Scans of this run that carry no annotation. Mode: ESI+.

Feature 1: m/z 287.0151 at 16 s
  268.9912;64
  247.9672;64
  243.0106;96
  242.0150;71
  241.9851;61
  241.0078;787
  230.9837;84
  229.9816;228
  220.0677;71
  220.0334;193
  219.0285;841
  212.8511;67
  203.9330;100
  201.9364;276
  197.9636;80
  197.0557;84
  185.0922;103
  180.9904;678
  169.9838;74
  167.1141;103
  165.0135;55
  155.0152;77
  150.9766;537
  150.0123;280
  149.9948;437
  147.0125;93
  143.0267;93
  134.9641;64
  130.1380;61
  129.1367;74
  127.0374;55
  120.9648;710
  108.9536;74
  107.9434;87
  106.9495;999
  98.9189;84

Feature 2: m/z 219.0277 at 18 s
  219.0283;999
  217.1534;73
  209.1177;99
  202.1100;142
  201.1235;77
  201.0910;190
  197.0752;69
  190.0660;101
  186.0156;71
  184.0624;93
  182.1186;126
  179.0983;77
  177.0181;81
  176.0414;67
  173.1298;65
  173.0926;89
  173.0130;61
  159.0149;103
  158.0831;63
  154.0911;63
  148.0596;182
  147.0770;65
  144.0648;89
  132.1011;79
  130.0487;195
  128.0705;85
  128.0309;63
  118.0864;95
  115.0963;73
  110.0616;203
  90.0521;63
  86.0957;154
  85.0262;81
  84.0775;170
  84.0429;65
  83.0641;67

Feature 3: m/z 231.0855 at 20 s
  231.0856;999
  229.1515;7
  229.0890;10
  215.1428;15
  215.1096;17
  214.1157;11
  212.0932;15
  197.0631;13
  196.0620;45
  189.1184;8
  186.1152;12
  185.1860;10
  185.1299;13
  185.0983;16
  174.1167;7
  172.0967;22
  171.1489;15
  171.0803;23
  159.0759;8
  155.0818;10
  147.1183;12
  143.0886;9
  142.0863;10
  139.0688;8
  130.0875;13
  130.0502;7
  129.1006;23
  120.0626;12
  119.0168;7
  116.0719;56
  114.0901;25
  114.0638;9
  101.0767;12
  100.0745;164
  88.0261;8
  86.0949;70

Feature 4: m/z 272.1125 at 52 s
  272.1112;999
  270.1413;59
  255.0705;39
  253.1791;46
  253.0684;46
  252.1318;69
  244.1233;48
  232.9719;53
  232.9141;54
  230.1425;39
  230.0564;61
  229.0720;74
  228.0130;41
  225.0295;54
  215.0968;44
  214.9881;53
  207.0899;57
  202.0823;76
  199.0571;49
  197.0981;48
  195.0839;48
  193.0792;39
  191.0227;46
  187.0461;57
  176.0843;41
  171.1530;41
  164.9802;44
  159.0372;41
  147.1105;56
  146.0867;43
  139.0491;64
  137.0477;62
  136.0766;46
  119.0822;48
  118.0614;46
  84.0788;107

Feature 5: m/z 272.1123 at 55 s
  272.1130;999
  270.1435;43
  264.1707;55
  255.1620;68
  254.1008;92
  253.1206;44
  246.1145;46
  244.1456;43
  239.0552;46
  228.9109;50
  228.0544;53
  227.1083;72
  225.1228;99
  225.1000;46
  199.1416;60
  195.0777;43
  189.0672;46
  187.1359;63
  184.0247;50
  183.1118;41
  174.0946;46
  174.0542;48
  155.0809;77
  152.9927;50
  145.0518;50
  142.0880;48
  138.0494;142
  137.0696;50
  137.0430;67
  136.9382;58
  134.0976;53
  126.0562;46
  117.0750;46
  116.0661;55
  99.0900;46
  85.0260;55

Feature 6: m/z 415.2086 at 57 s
  413.2060;44
  413.1482;75
  413.0887;53
  379.1544;49
  370.0397;40
  338.1331;37
  300.0513;37
  270.1149;43
  253.1281;93
  253.0943;47
  251.1297;173
  250.1287;599
  250.0214;59
  232.1160;53
  229.1237;61
  220.1045;40
  205.0909;79
  204.0864;999
  187.0817;42
  186.0760;384
  175.1152;42
  173.0506;38
  168.0636;85
  166.0858;205
  165.9408;47
  144.0668;115
  138.0549;169
  137.0448;277
  129.1007;38
  128.0726;59
  126.0560;162
  120.0781;131
  110.0735;41
  86.1201;38
  84.0819;36
  76.0184;38

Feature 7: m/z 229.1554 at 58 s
  229.1568;999
  213.1649;78
  212.0685;198
  211.1443;75
  211.0846;94
  209.1327;64
  207.0164;129
  201.1194;62
  197.0986;59
  189.9703;64
  188.0685;64
  185.1039;72
  182.0779;104
  177.0009;62
  175.1241;91
  173.0930;59
  170.0977;64
  168.1046;70
  164.1263;72
  158.0099;102
  154.0712;94
  149.0260;70
  149.0022;78
  143.0939;75
  140.0700;142
  138.0913;62
  137.0797;80
  124.0378;59
  116.9923;94
  113.0329;110
  112.0788;64
  101.0592;72
  99.0431;96
  98.0596;86
  86.0923;62
  83.0597;62

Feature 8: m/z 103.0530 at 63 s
  103.0517;999
  95.0491;107
  85.0277;119
  77.0386;67

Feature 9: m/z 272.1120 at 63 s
  272.1131;999
  270.1253;68
  263.1459;49
  256.1237;39
  239.1530;43
  239.0554;42
  238.1226;40
  234.1187;39
  211.0228;46
  207.1107;39
  198.1279;36
  175.0581;36
  172.1013;48
  171.0712;42
  169.0621;38
  167.0936;40
  166.0894;42
  165.1034;40
  163.1222;38
  155.0695;45
  146.0592;49
  142.0818;36
  140.9858;38
  140.0356;38
  139.0513;61
  138.0508;59
  137.0491;59
  130.0822;49
  121.1008;43
  120.0805;104
  117.0681;39
  116.0684;67
  112.0719;48
  88.0357;49
  87.0295;40
  84.0420;38

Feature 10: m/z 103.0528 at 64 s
  103.0528;999
  77.0378;56

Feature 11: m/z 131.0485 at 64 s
  131.0471;458
  103.0527;999
  102.9702;163
  88.9503;50
  86.0950;257
  84.9558;77
  84.0396;71

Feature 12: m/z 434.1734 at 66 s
  432.2506;49
  432.2206;21
  272.1134;21
  269.0912;134
  268.0908;20
  264.0996;20
  201.0794;23
  186.0900;21
  169.0981;40
  166.0889;52
  138.0495;62
  137.0458;999
  129.1067;30
  120.0807;50

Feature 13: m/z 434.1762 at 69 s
  432.2703;33
  432.2401;43
  432.2102;53
  432.1867;46
  418.1968;24
  415.1882;21
  392.1882;25
  391.0939;20
  359.1236;27
  325.0192;24
  308.2352;23
  306.1237;21
  270.1635;41
  269.0912;172
  267.1302;22
  262.1133;20
  252.0868;31
  245.0778;21
  230.0876;26
  215.0857;20
  208.0708;22
  166.0848;143
  163.0590;20
  153.0407;44
  152.0570;77
  144.0652;22
  138.0465;71
  137.0453;999
  133.0485;27
  120.0812;28
  119.0350;20
  110.0707;20

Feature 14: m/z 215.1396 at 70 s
  215.1409;999
  212.1553;111
  209.9816;198
  200.1383;99
  200.0782;95
  199.1170;130
  199.0955;88
  198.0747;233
  191.9949;114
  188.0173;80
  183.1213;95
  179.0805;76
  175.0327;168
  173.9868;370
  172.9737;99
  172.0777;95
  171.0927;99
  171.0483;80
  169.0622;80
  168.1082;111
  161.0303;95
  160.1320;80
  155.9688;137
  154.9968;137
  140.0690;76
  132.9558;92
  132.1195;95
  128.9825;99
  118.0841;191
  117.0726;164
  116.0715;389
  116.0381;84
  112.0756;179
  111.9811;153
  86.0936;267
  84.0786;191

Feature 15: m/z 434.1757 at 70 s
  432.2223;124
  432.1476;60
  428.2055;42
  416.1857;57
  375.1658;47
  347.1605;34
  321.1361;35
  288.1597;43
  272.1548;36
  272.1195;44
  269.0907;246
  268.1045;65
  267.0778;40
  256.0676;34
  241.0835;42
  223.1544;34
  215.1401;43
  203.0695;35
  202.0917;35
  201.0723;81
  195.0834;40
  193.0768;44
  184.1383;37
  180.0916;45
  169.0932;37
  166.0860;170
  155.1151;38
  155.0934;36
  153.0403;103
  152.0553;97
  138.0419;55
  137.0465;999
  136.0665;45
  127.0856;51
  127.0401;35
  120.0776;94

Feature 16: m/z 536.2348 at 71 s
  536.2419;22
  534.2642;29
  534.1799;23
  533.3095;23
  533.2772;26
  533.1419;22
  446.1458;22
  387.1220;39
  379.6578;23
  369.1512;22
  369.1192;67
  369.0717;26
  314.1165;26
  299.1194;31
  297.1242;23
  292.1300;51
  291.0786;24
  268.1066;22
  268.0820;21
  263.7448;37
  263.0859;24
  208.9757;23
  207.1185;28
  203.1477;23
  185.0080;24
  184.0690;36
  176.0415;44
  167.0836;67
  166.0865;999
  163.0622;51
  159.0276;29
  152.0564;92
  143.1193;21
  137.0464;199
  120.0807;418
  81.0300;28

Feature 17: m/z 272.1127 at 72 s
  272.1107;999
  264.1316;75
  263.1240;59
  262.1350;71
  257.1307;67
  254.1091;51
  238.0555;75
  235.1076;59
  230.1125;55
  215.1062;65
  214.0584;49
  213.1388;57
  212.1174;57
  209.0184;49
  207.0523;51
  198.0841;75
  197.0897;49
  193.0817;53
  183.1087;51
  178.9938;53
  174.0945;53
  173.0939;53
  164.0832;85
  159.0261;107
  156.0789;51
  155.0799;294
  148.0345;59
  143.1063;71
  128.0894;97
  127.0849;160
  127.0518;57
  127.0204;55
  122.0783;55
  120.0611;63
  119.0488;53
  114.1037;47

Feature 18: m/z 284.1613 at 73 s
  284.1589;210
  276.0940;60
  275.1337;62
  265.2595;118
  265.2229;66
  257.2537;113
  255.1315;103
  247.2410;188
  239.0860;71
  237.1250;111
  237.0799;60
  215.1430;64
  214.1076;62
  213.1216;235
  205.0714;77
  200.1135;64
  191.1800;64
  184.1056;77
  182.0823;325
  180.0748;79
  170.1037;150
  169.0949;314
  165.0615;77
  154.0868;60
  153.0457;272
  152.0578;999
  151.0776;60
  145.1201;58
  141.1005;98
  140.0911;62
  139.0521;88
  133.0788;66
  130.0952;62
  120.0772;96
  107.0490;58
  75.0590;58

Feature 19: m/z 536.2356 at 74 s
  534.2793;50
  534.2032;53
  533.2988;50
  533.2390;29
  527.1182;27
  491.0861;28
  456.1939;27
  403.1182;31
  370.1310;51
  370.0848;29
  369.1103;103
  353.2577;26
  342.1895;30
  328.1892;27
  284.1612;33
  284.1042;34
  281.0974;29
  266.1178;38
  242.1070;29
  240.0535;31
  232.1050;26
  173.1291;32
  169.0582;29
  168.0840;26
  167.0876;68
  166.0864;999
  165.0587;27
  164.0652;45
  159.0291;33
  152.0579;86
  147.0761;33
  146.9393;29
  138.0514;47
  137.0462;107
  121.0852;55
  120.0805;302

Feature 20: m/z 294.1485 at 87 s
  292.1566;115
  292.0034;118
  279.1337;128
  277.1116;175
  276.1430;169
  274.1310;111
  262.1066;108
  260.1100;111
  258.1315;196
  251.1128;101
  246.0465;105
  223.0649;165
  222.0865;159
  204.0807;162
  203.1372;169
  201.0861;101
  189.0553;118
  183.0802;108
  174.1269;105
  166.0607;105
  162.0684;115
  156.0777;105
  152.0688;98
  148.0776;118
  147.0748;408
  147.0503;108
  130.0485;435
  120.0800;999
  115.0745;115
  109.0315;172
  84.0472;186

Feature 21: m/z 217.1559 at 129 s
  217.1568;881
  202.1458;100
  202.0818;100
  201.1108;107
  200.1131;128
  194.1327;271
  189.1355;196
  187.1263;171
  186.1185;121
  184.0425;157
  183.0994;125
  177.0309;96
  173.9785;118
  173.0184;146
  160.0764;161
  149.0099;103
  148.1188;111
  144.0863;132
  139.1012;96
  136.0392;107
  129.1017;225
  125.0579;146
  119.0883;114
  118.0908;121
  116.0635;114
  107.0492;121
  98.9776;107
  87.0976;111
  86.0954;999
  84.0793;285

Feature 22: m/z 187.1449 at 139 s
  187.1467;918
  170.0223;44
  169.0435;52
  164.1363;44
  164.1133;46
  164.0320;79
  157.1172;54
  147.1094;182
  142.0665;77
  142.0320;66
  141.0869;52
  140.0602;41
  139.9910;52
  132.0986;48
  130.1018;56
  129.1001;243
  128.9494;48
  128.0757;50
  123.0784;77
  119.0691;41
  118.0611;46
  113.9814;52
  113.9594;66
  105.0686;54
  98.9744;62
  94.0672;60
  94.0279;56
  87.0981;64
  86.0945;999
  84.0786;415

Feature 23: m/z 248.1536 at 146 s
  248.1537;999
  240.1432;46
  230.2072;40
  229.2036;252
  227.1502;67
  227.0980;18
  226.0961;114
  225.0930;640
  212.1781;26
  211.0736;16
  210.0689;47
  203.2244;21
  182.0741;19
  181.0660;13
  179.0856;19
  163.0396;38
  156.1210;26
  155.1181;167
  131.0486;20
  129.1373;46
  120.0553;19
  119.0479;41
  115.1032;16
  113.0707;26
  112.1112;71
  91.0529;20
  84.0781;14

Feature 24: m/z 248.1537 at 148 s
  248.1534;999
  240.1423;31
  239.1089;13
  234.1686;11
  230.2040;34
  229.2036;290
  229.1532;19
  227.1489;21
  226.0981;92
  225.0920;402
  212.1724;13
  211.1092;16
  211.0763;15
  207.0790;16
  203.2217;15
  190.0887;12
  188.1071;11
  184.1295;17
  179.0823;14
  174.1366;13
  163.0393;16
  156.1194;26
  156.0753;12
  155.1172;142
  153.1029;10
  150.1270;12
  131.0493;19
  129.1387;12
  120.0802;12
  119.0477;42
  116.1083;11
  115.1030;16
  113.0694;19
  112.1098;35
  101.0611;10
  86.0955;23

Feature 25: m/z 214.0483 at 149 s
  214.0496;999
  205.1190;36
  203.7845;79
  203.0419;43
  198.0794;33
  197.8106;33
  197.1758;43
  195.0824;48
  191.1207;36
  185.1170;21
  185.0714;65
  184.1100;38
  184.0774;24
  182.0953;51
  181.0929;57
  173.1111;26
  172.1169;53
  170.0610;51
  168.0863;31
  160.0933;53
  154.0342;62
  142.1093;62
  135.0799;51
  133.0752;41
  132.0733;36
  116.0680;39
  112.1109;77
  97.0638;51

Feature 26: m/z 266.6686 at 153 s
  265.1542;224
  265.1172;253
  265.0818;108
  260.0998;81
  259.7076;70
  249.0897;66
  248.0921;126
  243.1250;73
  242.1084;77
  231.0567;83
  225.1748;73
  224.1400;68
  221.1166;66
  220.1334;87
  218.1411;64
  208.0983;137
  204.0878;126
  199.1739;77
  198.1220;79
  197.1636;100
  185.1066;126
  178.1248;66
  175.1222;106
  156.0789;122
  134.0595;68
  130.0854;226
  129.0972;97
  123.0912;97
  120.0770;259
  104.0530;97
  86.0943;999

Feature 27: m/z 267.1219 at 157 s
  267.1208;999
  265.1937;29
  250.1132;20
  249.1126;29
  248.1306;19
  244.1447;19
  237.1739;54
  233.1370;25
  232.1652;19
  223.0885;28
  220.1364;42
  220.0900;19
  219.0914;22
  213.1675;20
  206.0771;21
  203.1458;35
  202.1476;23
  200.1306;20
  192.9937;24
  192.1037;57
  187.0784;34
  186.1085;19
  165.1264;20
  164.0977;21
  149.0475;19
  138.0912;19
  137.0514;22
  134.0971;21
  129.1041;25
  125.0996;22
  121.0656;19
  120.0808;39
  118.0614;19
  110.0706;29
  94.0589;20
  86.0944;39

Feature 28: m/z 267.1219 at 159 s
  267.1238;999
  265.1974;46
  260.1449;29
  259.1604;27
  251.1826;29
  251.0915;38
  250.1086;29
  249.1226;32
  248.1499;36
  241.0903;29
  231.1350;29
  222.1463;43
  220.1368;34
  218.1396;26
  209.1330;25
  208.1310;29
  207.1472;41
  205.0850;27
  203.1131;33
  202.1088;26
  196.0773;28
  176.1387;28
  171.0821;30
  170.0600;28
  167.1172;49
  166.0636;29
  165.1422;42
  155.1391;31
  146.0929;34
  144.0810;26
  141.0980;31
  131.0712;36
  121.0649;44
  120.0778;55
  111.0606;29
  86.0947;57

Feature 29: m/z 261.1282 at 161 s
  261.1296;999
  252.1419;97
  244.0972;89
  243.1200;393
  242.1194;68
  228.1316;82
  227.1294;242
  225.1133;896
  224.8914;63
  215.1113;130
  209.1181;179
  207.1005;132
  200.1633;137
  191.1058;72
  179.1066;282
  165.0894;200
  163.1099;127
  162.1037;67
  161.1129;95
  161.0995;94
  158.1208;179
  158.0579;68
  149.0980;152
  147.0526;68
  145.0998;65
  133.1025;187
  132.1017;169
  121.1004;259
  120.0780;110
  119.0838;234
  112.0771;65
  102.0359;339
  97.0603;63
  86.0966;74
  85.0125;114
  84.0712;80

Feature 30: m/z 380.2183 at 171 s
  378.2013;726
  378.1453;152
  378.1044;142
  374.0328;137
  369.1264;152
  362.2161;205
  361.1424;131
  360.1632;131
  347.1864;144
  344.1660;154
  268.1371;207
  267.1346;258
  228.1281;137
  219.1117;162
  217.1368;172
  216.1341;131
  215.1399;999
  206.1203;202
  203.1212;134
  202.1272;164
  197.1143;175
  187.1445;336
  183.1080;190
  166.0826;137
  161.0650;124
  145.0650;149
  143.1180;142
  142.1228;157
  137.0478;126
  136.0725;144
  132.1020;154
  129.1008;311
  120.0788;223
  110.0686;129
  104.0527;137
  86.0945;491

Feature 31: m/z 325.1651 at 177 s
  325.1627;999
  323.1915;447
  323.1433;122
  319.1878;62
  309.2050;52
  309.1680;64
  309.0962;76
  308.2116;71
  307.1517;224
  306.1593;80
  306.1125;47
  282.1395;68
  279.0715;60
  273.0705;49
  264.1700;102
  263.1614;268
  224.1703;47
  221.1374;55
  220.0278;52
  212.1217;54
  211.1825;66
  211.1439;77
  202.1557;54
  175.1153;50
  166.0564;52
  147.0472;60
  129.1020;77
  122.0641;52
  121.0713;50
  105.0696;63
  97.0279;60
  96.0600;49
  87.0975;50
  86.0942;136
  84.0773;51

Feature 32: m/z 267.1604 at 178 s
  256.1321;173
  250.1573;280
  250.1209;222
  249.1125;284
  249.0643;148
  248.0972;185
  240.1316;152
  230.1085;140
  227.0780;144
  220.1066;168
  206.1196;160
  204.1424;181
  203.1435;164
  199.1117;136
  193.0727;148
  191.0691;436
  184.0495;132
  183.0482;144
  182.0509;999
  170.1571;123
  165.0226;222
  164.1115;177
  164.0151;210
  163.0776;140
  162.0656;144
  129.0999;185
  121.0684;152
  115.0721;238
  111.0226;127
  105.0715;345
  95.0846;432
  86.0946;378
  85.0260;160
  81.0667;181

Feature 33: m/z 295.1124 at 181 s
  295.1086;999
  293.1561;378
  282.8236;113
  276.1863;148
  270.0946;124
  265.0860;127
  264.1668;117
  253.1714;130
  252.1266;151
  251.1425;141
  249.1090;141
  242.0997;110
  236.1294;120
  206.1201;120
  206.0749;110
  205.1257;127
  202.0862;158
  197.0021;113
  193.0899;127
  193.0157;172
  192.1026;172
  185.1272;144
  179.0713;127
  171.0823;148
  166.0846;264
  160.0812;144
  157.1324;264
  156.0790;151
  137.0638;192
  130.0842;148
  122.0595;110
  120.0811;563
  102.0365;398
  86.0935;343
  85.0096;172

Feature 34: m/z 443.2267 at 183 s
  443.2290;999
  441.7114;89
  441.3078;177
  441.2124;201
  441.1595;192
  440.7200;108
  435.9951;83
  425.2389;89
  326.2517;130
  318.1257;98
  299.1372;89
  299.0901;129
  285.1118;178
  267.1036;89
  263.1432;102
  245.1348;100
  229.1535;557
  229.1218;88
  227.1764;116
  225.0945;190
  215.1386;157
  213.1591;166
  199.1809;118
  196.0966;89
  185.1623;92
  179.0855;82
  175.0812;78
  173.0604;95
  157.1325;82
  130.0838;136
  129.1023;163
  120.0801;94
  116.0685;118
  114.1021;149
  110.0684;193
  86.0944;402

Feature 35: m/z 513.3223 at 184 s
  513.3227;999
  510.2879;289
  510.2467;143
  510.1906;122
  504.3202;134
  494.2377;209
  486.3135;228
  485.3029;467
  429.2914;146
  428.2891;195
  428.2677;178
  424.2928;156
  398.2354;144
  315.1635;136
  297.1580;277
  254.1525;141
  229.1580;212
  227.1168;212
  226.1205;200
  216.1022;131
  201.1236;450
  200.1398;207
  186.0839;124
  184.0749;146
  173.1310;336
  171.0736;204
  159.0928;236
  155.1179;151
  155.0836;153
  129.1008;250
  128.1089;163
  127.0505;122
  120.0792;340
  116.0726;117
  87.0529;131
  86.0951;560

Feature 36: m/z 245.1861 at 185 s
  245.1884;747
  238.1469;69
  229.1640;46
  227.1752;53
  226.1446;66
  223.1366;117
  221.1456;53
  212.1265;67
  210.1505;50
  210.1039;44
  201.0716;44
  190.0832;55
  189.0740;50
  186.0559;43
  181.0799;60
  174.0872;44
  169.0641;48
  165.1348;57
  163.1384;53
  162.0730;48
  157.1001;41
  156.0715;59
  152.1571;48
  151.0853;62
  150.1266;43
  149.9624;66
  137.0621;64
  132.0481;39
  125.0590;41
  121.1030;41
  89.0356;60
  87.0962;57
  86.0944;999

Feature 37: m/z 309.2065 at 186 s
  307.6999;537
  307.2109;321
  307.1692;410
  302.2153;365
  298.1564;484
  296.1654;276
  294.0953;268
  291.1698;708
  288.0897;291
  281.8091;328
  281.1166;395
  274.7977;283
  259.1841;365
  232.1154;328
  224.0921;276
  209.1033;440
  194.1232;358
  185.1733;291
  182.0843;731
  166.0828;336
  164.0707;895
  156.0790;410
  147.1146;306
  146.0977;350
  138.0898;619
  136.0752;455
  132.0994;283
  129.1041;425
  127.0504;321
  120.0851;492
  116.0705;470
  114.0613;671
  110.0691;321
  86.0944;999
  84.0786;581
  81.0666;440

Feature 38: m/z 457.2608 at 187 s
  457.2598;748
  455.2569;561
  454.9390;201
  454.2594;290
  454.2199;455
  441.1433;208
  432.7254;194
  412.1360;208
  389.1642;205
  342.2042;568
  327.2028;191
  309.0663;282
  299.1700;191
  290.1577;219
  283.1610;184
  267.1187;215
  253.1024;208
  229.1560;402
  229.1201;551
  221.0779;208
  213.1244;187
  211.1426;187
  201.1258;586
  196.1454;191
  189.1234;424
  187.1038;318
  173.1305;265
  167.0856;201
  146.0649;191
  136.0734;222
  132.1017;222
  132.0791;215
  129.1032;710
  120.0785;318
  110.0692;212
  86.0952;999

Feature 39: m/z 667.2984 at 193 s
  667.3033;538
  665.3383;311
  665.2878;517
  664.3525;210
  664.3174;195
  636.3002;164
  599.2737;224
  553.3140;159
  527.2235;265
  526.2208;468
  510.2284;229
  494.1981;454
  385.1458;326
  353.1107;188
  345.1432;191
  338.1302;251
  337.1192;193
  325.1211;232
  321.1460;999
  313.1166;258
  304.1337;203
  303.1347;316
  284.1629;152
  273.1271;152
  268.1490;176
  261.1250;273
  243.1143;215
  229.1586;270
  227.1060;162
  226.1215;188
  204.0701;186
  199.1032;239
  156.0777;186
  147.1122;157
  129.1023;241
  86.0936;314

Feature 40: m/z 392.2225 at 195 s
  390.2345;854
  390.1773;694
  374.2395;351
  374.1414;397
  373.2069;488
  372.1659;397
  360.1589;420
  355.2466;389
  347.1759;374
  338.1417;336
  327.2286;404
  303.1766;389
  303.1126;351
  263.0908;458
  244.1434;343
  228.1443;343
  227.1810;541
  227.1367;572
  220.1019;397
  215.1060;374
  213.1279;328
  199.1779;702
  199.1456;770
  185.1091;381
  183.1100;564
  180.1015;518
  170.0606;465
  157.0675;358
  155.1086;702
  137.0732;481
  130.0646;343
  120.0813;564
  116.0723;762
  107.0466;351
  86.0937;999
  84.0794;839

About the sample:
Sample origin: Mus musculus
Instrument: maXis
Preparation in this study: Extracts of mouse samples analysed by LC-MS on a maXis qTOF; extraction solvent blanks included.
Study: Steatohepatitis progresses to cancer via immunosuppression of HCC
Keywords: HCC, NAFLD, NASH
MassIVE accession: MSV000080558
